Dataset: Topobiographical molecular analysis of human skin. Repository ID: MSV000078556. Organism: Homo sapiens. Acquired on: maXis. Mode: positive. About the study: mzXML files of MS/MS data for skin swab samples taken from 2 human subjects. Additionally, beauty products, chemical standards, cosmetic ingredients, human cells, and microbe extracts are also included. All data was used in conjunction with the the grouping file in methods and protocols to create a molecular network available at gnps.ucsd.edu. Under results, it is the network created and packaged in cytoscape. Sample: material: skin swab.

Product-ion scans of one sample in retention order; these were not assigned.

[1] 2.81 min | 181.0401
179.067 17
172.066 21
171.064 21
164.138 23
163.131 100
161.058 30
159.965 14
153.051 48
147.043 27
142.026 23
141.957 16
116.961 16
107.068 93
101.094 17

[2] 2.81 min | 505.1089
502.117 34
392.141 21
391.142 22
363.150 26
291.112 34
291.040 44
267.153 100
261.105 23
242.038 21
211.165 22
193.007 21
177.168 22
119.084 21
101.071 27

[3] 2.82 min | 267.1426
265.142 64
249.114 98
221.077 48
217.081 47
203.067 52
190.068 41
174.058 38
173.056 100
147.043 35
145.058 35
131.051 39
115.052 36
106.037 36
97.066 36

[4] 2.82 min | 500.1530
348.099 8
343.100 35
338.102 13
337.102 56
326.094 10
325.095 8
200.984 8
199.060 13
182.051 26
181.047 100
153.052 11
140.045 20
123.042 9
107.051 7

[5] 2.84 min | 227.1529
210.154 16
209.152 100
207.064 16
191.141 28
173.130 25
167.142 23
151.109 42
133.098 15
127.110 25
125.095 24
123.080 29
119.086 15
109.101 40
99.043 27

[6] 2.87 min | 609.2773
587.669 7
578.189 7
468.161 8
450.132 7
369.231 8
367.210 10
365.132 22
311.101 7
305.123 7
268.158 25
267.156 100
249.257 8
235.009 7
159.088 7

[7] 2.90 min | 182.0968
164.134 7
163.132 100
159.968 3
154.072 2
107.068 16
101.094 4

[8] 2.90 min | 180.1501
175.058 11
163.131 100
163.060 8
163.028 10
161.060 15
160.072 9
154.074 16
147.041 38
145.128 9
141.960 10
107.069 55
107.048 10
101.093 17
95.051 8

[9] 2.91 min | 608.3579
591.355 15
365.134 50
337.104 13
321.172 8
295.169 10
293.133 10
269.169 9
268.160 17
267.154 100
167.037 11
163.037 9
138.066 10
114.099 9
105.073 8

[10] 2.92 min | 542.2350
507.505 11
346.173 12
345.166 33
343.102 8
328.157 19
327.158 100
295.131 20
245.081 9
188.084 13
163.073 18
145.063 9
137.058 38
129.105 15
103.055 12

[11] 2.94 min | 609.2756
386.125 5
366.140 11
365.134 30
309.165 7
309.136 6
268.157 18
267.155 100
266.113 5
237.029 6
211.066 7
192.069 5
139.075 6
120.056 6
105.032 9

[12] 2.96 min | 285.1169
283.155 71
262.041 49
261.035 100
246.072 64
245.060 51
243.036 60
212.081 50
183.101 41
181.082 54
139.150 39
139.111 73
121.100 49
96.089 39
95.088 40

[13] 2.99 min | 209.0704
192.070 11
191.069 46
181.085 15
178.060 11
177.053 100
163.108 10
163.071 10
150.028 10
149.059 37
145.024 17
131.050 15
121.062 19
118.038 10
105.032 20

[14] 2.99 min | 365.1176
363.143 39
345.306 39
283.111 42
272.117 44
271.108 39
264.157 40
245.081 39
243.100 66
236.138 52
191.106 39
149.058 40
148.047 100
111.095 44
105.069 74

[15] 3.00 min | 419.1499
401.156 19
383.146 29
330.107 32
247.097 22
235.094 30
219.094 18
217.084 25
205.084 100
190.061 18
173.057 31
167.068 30
145.061 25
117.069 18
115.053 33

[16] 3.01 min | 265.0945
249.145 22
217.083 20
209.115 46
207.135 22
205.083 100
203.069 34
190.061 31
173.059 55
156.057 27
155.059 17
145.062 26
117.073 17
115.051 31
95.086 18

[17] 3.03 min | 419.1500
401.158 28
383.143 33
331.115 21
330.110 20
265.104 30
235.095 30
217.083 43
205.085 100
190.062 23
173.058 39
171.139 22
167.068 23
145.063 19
117.068 23

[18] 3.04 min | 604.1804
416.163 20
415.161 100
366.145 21
365.135 61
305.120 14
265.106 29
263.081 23
261.105 18
245.068 41
227.057 59
217.082 19
209.048 25
207.064 16
167.065 15

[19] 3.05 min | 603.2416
433.170 13
431.145 10
416.165 24
415.163 100
366.138 11
365.133 26
263.078 31
262.122 10
261.105 10
245.068 32
227.056 23
209.048 15
191.042 12
167.071 14

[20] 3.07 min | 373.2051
339.199 5
212.169 16
211.167 100
194.162 10
193.157 37
179.068 4
175.145 18
149.059 9
136.117 4
135.116 28
123.115 5
119.084 10
109.100 15
107.083 5

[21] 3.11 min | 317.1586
281.146 8
246.153 7
220.105 6
187.107 9
177.089 19
173.095 6
150.061 16
149.058 100
134.068 11
133.063 32
123.079 6
107.047 65
105.067 5
105.031 33

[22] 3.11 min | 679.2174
591.013 5
543.339 5
387.094 5
368.218 5
367.136 7
366.138 20
365.190 7
365.133 100
363.176 5
338.108 18
337.103 56
335.181 5
314.060 5
111.047 6

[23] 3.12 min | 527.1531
365.136 12
344.101 8
343.101 20
325.090 17
301.097 4
247.062 5
199.058 19
185.079 23
182.050 7
181.048 100
154.059 6
153.054 18
140.044 4
125.058 5

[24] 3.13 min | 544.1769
454.661 7
391.122 7
344.099 9
343.097 24
337.105 11
325.089 7
199.060 22
185.078 26
183.055 8
182.053 15
181.047 100
153.054 9
145.015 7
140.047 11

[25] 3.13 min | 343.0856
341.152 7
325.090 13
294.111 5
283.082 5
267.151 8
221.157 6
191.031 11
181.047 16
164.075 16
163.074 100
143.103 7
137.055 5
106.035 7
105.033 54

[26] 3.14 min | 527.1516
365.129 7
343.100 17
325.093 13
283.148 6
231.064 5
199.059 19
185.079 22
182.049 7
181.048 100
171.064 6
154.057 9
153.053 17
140.045 8
125.057 7

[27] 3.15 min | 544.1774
393.110 9
369.127 11
343.101 22
338.107 9
337.104 100
325.084 21
199.057 16
186.080 11
185.080 19
182.052 10
181.049 87
153.054 11
138.027 11
125.056 10

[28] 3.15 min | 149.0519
137.057 10
131.998 10
131.966 7
121.025 8
119.086 6
106.039 6
105.032 100
90.908 6

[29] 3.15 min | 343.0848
327.114 4
309.175 4
287.166 4
284.152 4
181.047 10
165.080 5
164.076 17
163.074 100
137.059 7
133.096 6
106.035 7
105.032 44
104.953 4
99.046 4

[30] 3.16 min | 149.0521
144.102 3
141.054 3
133.012 3
132.062 3
128.949 2
121.049 3
118.941 4
106.035 6
105.032 100

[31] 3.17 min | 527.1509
344.105 12
343.103 27
325.091 16
321.158 8
233.077 8
199.060 16
185.080 34
183.055 7
182.054 18
181.049 100
155.068 7
153.051 19
125.060 11
123.045 8

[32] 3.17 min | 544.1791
542.286 10
343.101 16
338.102 11
337.199 9
337.102 100
335.180 22
233.079 16
211.095 13
185.079 35
182.049 10
181.049 77
153.054 16
149.057 10
110.036 11

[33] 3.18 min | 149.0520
147.115 3
131.947 4
130.041 3
122.042 4
121.093 4
117.068 3
107.084 3
107.049 3
107.034 3
106.036 7
105.033 100
104.947 3

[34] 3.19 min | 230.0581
215.009 3
213.097 5
212.098 19
211.095 45
209.086 3
197.013 4
155.101 3
151.066 4
150.062 21
149.059 100
145.101 3
137.092 3
106.034 5
105.033 32

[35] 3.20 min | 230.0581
216.089 3
213.100 3
212.098 12
211.128 3
211.095 46
210.145 2
209.062 4
197.009 4
150.061 13
149.058 100
123.041 3
109.101 3
106.036 3
105.032 27

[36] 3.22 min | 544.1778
440.124 5
344.101 5
343.100 39
338.108 6
337.103 58
325.088 4
315.124 5
283.076 5
233.076 5
199.059 18
185.080 20
182.051 11
181.048 100
153.054 10

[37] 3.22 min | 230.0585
217.040 2
215.021 4
212.097 17
211.095 49
210.762 3
210.151 2
197.009 5
190.090 3
178.998 4
152.039 2
150.061 18
149.058 100
106.035 6
105.032 60

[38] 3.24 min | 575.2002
381.046 5
367.206 5
366.138 36
365.134 100
364.781 3
363.127 3
363.034 3
337.103 7
261.105 6
249.041 4
233.074 19
183.038 3
163.037 4
119.101 3

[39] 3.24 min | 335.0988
295.049 26
277.174 16
230.067 100
222.104 21
221.045 17
215.911 17
178.998 22
160.986 15
153.127 15
151.094 19
150.062 57
149.057 57
110.106 16
105.032 45

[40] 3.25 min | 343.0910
185.088 6
184.137 6
183.097 6
181.044 7
164.076 19
163.072 100
162.900 6
155.104 5
133.062 5
129.056 5
106.034 8
105.032 57
96.971 5
91.050 5

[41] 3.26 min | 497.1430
315.087 9
313.091 26
298.144 15
297.144 18
295.080 21
280.131 11
279.141 13
209.076 12
185.080 33
169.048 25
154.061 11
153.054 15
152.042 10
151.038 100

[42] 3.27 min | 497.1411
495.256 13
337.103 37
328.222 11
325.107 11
313.090 42
297.146 16
295.079 25
261.104 16
185.078 42
169.046 46
164.140 11
151.037 100
125.058 19
123.043 17

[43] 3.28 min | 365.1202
363.193 94
325.128 48
309.161 48
293.198 54
290.095 50
265.157 54
251.126 100
244.103 54
243.099 58
205.122 52
199.134 56
173.135 52
165.074 81
95.049 52

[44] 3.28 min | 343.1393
307.228 4
307.186 6
293.205 6
221.166 4
211.138 4
207.140 5
174.052 4
169.080 4
164.078 17
163.073 100
143.113 4
121.099 4
105.033 39
77.939 4

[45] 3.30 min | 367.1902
365.193 8
365.134 100
353.243 3
337.161 3
293.133 3
251.124 12
243.099 9
227.143 3
227.107 3
213.085 3
203.104 3
199.067 3
187.128 3
125.063 3

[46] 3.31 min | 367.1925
365.231 3
365.190 3
365.134 100
309.162 3
297.106 3
293.130 2
291.144 3
251.122 8
243.101 3
231.055 2
212.139 2
195.092 2
98.974 3

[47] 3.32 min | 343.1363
325.221 4
309.210 4
290.078 4
270.117 4
213.132 4
209.158 4
167.104 4
165.083 6
164.078 19
163.073 100
150.984 4
136.999 4
106.036 7
105.032 42

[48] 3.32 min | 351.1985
349.198 100
332.222 70
287.123 90
277.211 70
270.055 73
263.040 70
238.040 70
206.873 87
199.081 73
195.131 70
157.123 67
152.073 73
119.088 67
117.066 67

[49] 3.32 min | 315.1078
297.151 14
281.183 13
280.137 14
279.134 25
225.088 10
223.065 9
213.078 8
211.074 12
177.090 22
173.096 8
151.065 11
150.061 8
149.058 100
105.032 26

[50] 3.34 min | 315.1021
313.158 7
280.139 13
279.134 32
261.119 6
237.088 6
225.089 9
211.073 15
177.087 16
165.064 7
150.061 13
149.059 100
115.054 9
106.037 7
105.031 32

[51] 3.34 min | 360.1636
321.108 3
309.198 3
307.141 5
301.111 2
245.119 2
176.077 3
167.087 2
164.077 12
163.074 100
128.058 2
123.041 2
107.085 2
106.036 5
105.032 19

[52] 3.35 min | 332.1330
307.143 4
295.187 6
281.081 4
277.182 6
213.112 4
211.083 4
177.081 4
150.062 18
149.059 100
116.060 4
111.045 5
107.043 4
106.035 6
105.033 52

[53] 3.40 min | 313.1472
291.169 4
280.138 4
231.173 4
209.116 5
177.088 20
174.792 4
160.990 4
150.064 4
149.059 100
147.118 10
133.067 6
125.056 4
111.077 5
105.033 28

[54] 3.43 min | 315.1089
313.161 6
279.187 6
279.139 6
275.186 5
267.054 5
261.146 5
186.074 5
177.090 16
150.060 12
149.057 100
133.063 7
126.135 5
107.046 11
105.031 29

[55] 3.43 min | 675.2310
365.132 100
343.154 34
343.099 27
338.110 15
337.101 36
331.150 16
325.090 15
315.111 14
313.091 41
199.054 27
182.052 19
181.047 87
151.038 32
105.032 14

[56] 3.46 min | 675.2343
366.135 14
365.135 85
343.153 12
337.101 48
327.157 22
315.121 11
313.090 100
295.078 11
163.074 29
163.052 10
152.041 10
151.036 50
149.059 18
137.059 10

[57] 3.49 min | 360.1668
343.145 3
325.171 3
323.192 3
309.196 3
285.148 3
284.088 3
251.154 3
243.063 3
224.118 3
179.065 3
164.077 12
163.074 100
106.034 4
105.032 27

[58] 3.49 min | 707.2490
577.324 9
443.178 10
405.221 11
367.203 13
367.142 12
366.136 43
365.135 100
193.117 9
191.075 9
175.123 9
167.083 9
149.092 11
147.084 9
105.032 9

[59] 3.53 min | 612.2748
441.147 36
373.173 16
361.171 18
349.173 16
337.100 20
308.168 19
307.167 72
295.100 29
284.173 37
283.166 100
189.125 23
133.048 42
107.047 25
97.029 15

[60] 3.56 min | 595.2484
593.347 14
361.179 24
351.197 14
349.177 37
331.169 17
308.171 34
307.168 100
299.181 18
295.099 24
283.167 52
163.075 17
131.049 20
107.048 55
105.071 28

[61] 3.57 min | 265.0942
247.092 12
219.097 10
218.091 16
217.085 36
207.134 9
206.087 25
205.084 100
203.067 24
190.060 23
174.062 14
173.057 47
145.061 10
128.061 17
115.054 24

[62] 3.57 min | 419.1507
401.159 27
383.146 30
330.107 26
265.105 20
235.093 40
217.085 32
206.090 20
205.084 100
190.061 25
173.058 18
167.069 48
156.055 18
145.063 27
115.054 20

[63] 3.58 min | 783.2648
642.359 9
619.261 9
532.164 8
487.288 9
378.726 9
367.201 10
367.129 9
366.136 25
365.133 100
363.175 15
284.072 8
231.106 8
151.035 9
133.101 12

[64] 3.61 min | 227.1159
210.117 20
209.116 81
186.949 17
182.128 20
181.121 60
163.110 100
149.133 15
149.059 89
145.099 38
139.073 18
135.114 56
133.102 20
121.099 20
105.031 31

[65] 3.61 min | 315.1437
279.152 10
248.896 7
217.075 7
177.088 11
159.033 7
150.061 14
149.058 100
134.064 12
133.062 29
122.101 7
107.049 32
106.034 11
105.032 37
95.084 10

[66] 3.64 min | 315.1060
313.208 9
313.164 10
231.139 6
224.109 6
219.207 6
209.115 9
186.052 7
177.087 12
155.111 8
150.062 9
149.058 100
148.920 6
107.049 10
105.032 31

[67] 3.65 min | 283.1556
281.172 15
267.201 11
249.147 19
247.165 13
235.000 12
189.126 51
163.077 22
147.084 11
133.063 22
121.099 18
119.084 13
108.051 17
107.047 100
103.072 11

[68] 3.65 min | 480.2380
461.237 11
448.337 8
392.688 8
307.095 8
304.137 10
285.176 12
284.170 41
283.166 100
260.105 10
189.125 12
127.074 8
107.047 22
105.034 12
99.048 10

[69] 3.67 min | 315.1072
313.145 9
295.207 9
263.221 9
239.120 14
211.121 10
182.125 10
180.065 9
177.088 30
155.108 9
151.068 11
150.059 13
149.058 100
106.034 13
105.032 70

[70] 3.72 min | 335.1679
333.204 64
333.166 66
316.171 52
300.197 45
295.186 41
277.106 41
263.130 47
191.004 45
165.089 43
163.006 47
150.061 67
149.059 71
147.120 48
105.031 100

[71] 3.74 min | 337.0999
337.101 100
335.178 32
326.208 3
305.199 3
293.184 3
290.179 3
187.127 3
164.967 3
163.070 3
160.990 4
159.113 3
135.076 3
125.096 3
98.006 3

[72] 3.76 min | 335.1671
333.167 52
315.080 20
297.130 24
264.131 20
259.082 19
251.107 20
179.108 19
150.060 100
149.936 22
149.058 83
136.903 20
133.099 20
125.094 20
105.031 32

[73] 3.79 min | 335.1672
333.202 71
333.168 84
287.102 44
259.095 58
213.060 39
201.122 40
189.124 39
150.061 68
149.058 100
147.101 40
111.014 37
106.034 58
105.033 66
99.044 39

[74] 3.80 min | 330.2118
299.088 6
295.186 35
278.181 8
277.176 11
255.022 6
209.116 26
171.009 6
169.034 6
167.067 6
165.089 7
163.037 7
150.059 20
149.059 100
105.031 27

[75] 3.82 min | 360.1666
358.185 3
277.174 4
259.028 3
252.128 3
245.088 4
229.161 3
177.093 3
165.078 4
164.076 14
163.074 100
161.058 3
123.081 3
106.035 4
105.033 25

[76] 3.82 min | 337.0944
335.222 49
335.179 100
316.069 39
299.671 41
281.024 38
258.245 35
239.237 33
231.085 33
207.204 32
204.068 35
195.112 33
155.102 46
123.041 36
105.035 62

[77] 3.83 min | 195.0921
177.088 11
172.978 4
156.078 4
147.118 4
137.095 4
135.116 12
133.098 5
132.094 4
131.083 4
129.957 4
123.043 10
107.083 4
106.035 19
105.033 100

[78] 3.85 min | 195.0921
179.105 5
178.091 5
177.089 8
175.146 8
175.073 5
135.114 25
133.098 8
123.043 22
121.060 5
119.084 6
111.086 5
107.082 5
106.037 5
105.032 100

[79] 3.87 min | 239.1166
237.144 4
205.123 4
195.051 3
165.082 8
164.076 19
163.118 4
163.074 100
160.989 3
153.085 5
140.149 4
121.066 4
112.114 3
105.069 4
105.032 60

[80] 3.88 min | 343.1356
301.156 5
287.188 5
275.070 5
266.093 5
244.133 5
164.076 14
163.073 100
152.039 5
135.082 5
128.019 5
123.076 7
121.104 5
106.034 8
105.032 42

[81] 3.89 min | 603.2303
601.023 5
367.136 8
366.137 21
365.135 100
304.193 4
297.178 5
293.208 4
279.088 4
262.111 8
261.108 29
243.156 6
199.119 5
169.088 4
105.036 5

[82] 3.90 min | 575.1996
555.353 4
507.310 4
402.125 4
365.133 19
338.106 17
337.104 100
335.183 5
331.121 4
262.110 4
261.108 20
209.149 4
163.067 4
139.042 4
135.072 4

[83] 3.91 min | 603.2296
404.125 8
387.136 10
385.230 7
367.139 13
366.135 25
365.135 100
343.156 7
311.182 7
307.845 8
262.109 13
261.108 10
247.090 8
128.060 7
125.095 7

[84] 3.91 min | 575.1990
536.807 9
366.137 15
365.134 37
338.106 11
337.102 100
335.222 13
334.131 10
333.208 9
239.068 9
227.159 9
205.155 9
159.116 9
139.070 10
123.079 9

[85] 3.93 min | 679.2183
515.163 5
506.281 5
432.252 5
381.215 5
367.137 5
366.135 22
365.133 100
351.139 5
338.104 7
337.102 62
335.180 8
233.078 6
229.149 5
212.124 4

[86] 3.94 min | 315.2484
313.659 6
300.150 6
297.058 6
283.148 6
228.022 7
213.201 9
212.199 39
209.117 7
197.069 6
177.088 14
150.064 19
149.058 100
105.032 32
91.049 6

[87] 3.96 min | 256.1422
239.124 4
197.010 2
164.078 14
163.074 100
106.036 3
105.032 26

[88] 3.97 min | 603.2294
367.139 3
366.136 15
365.134 100
363.176 2
296.116 2
291.115 2
268.147 2
263.115 2
262.111 3
261.108 16
216.122 2
186.006 2
137.006 2

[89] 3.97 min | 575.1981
572.186 4
528.036 3
365.131 4
358.090 3
340.075 4
339.109 4
338.104 17
337.102 100
335.176 3
263.106 4
262.112 4
261.109 33
197.010 4
185.083 4

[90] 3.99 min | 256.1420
239.126 2
164.078 12
163.074 100
106.035 4
105.032 23

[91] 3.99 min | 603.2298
387.149 3
380.097 3
368.209 3
367.136 6
366.137 29
365.134 100
262.112 3
261.106 30
243.088 3
237.175 3
231.131 3
220.147 4
163.072 6
105.031 5
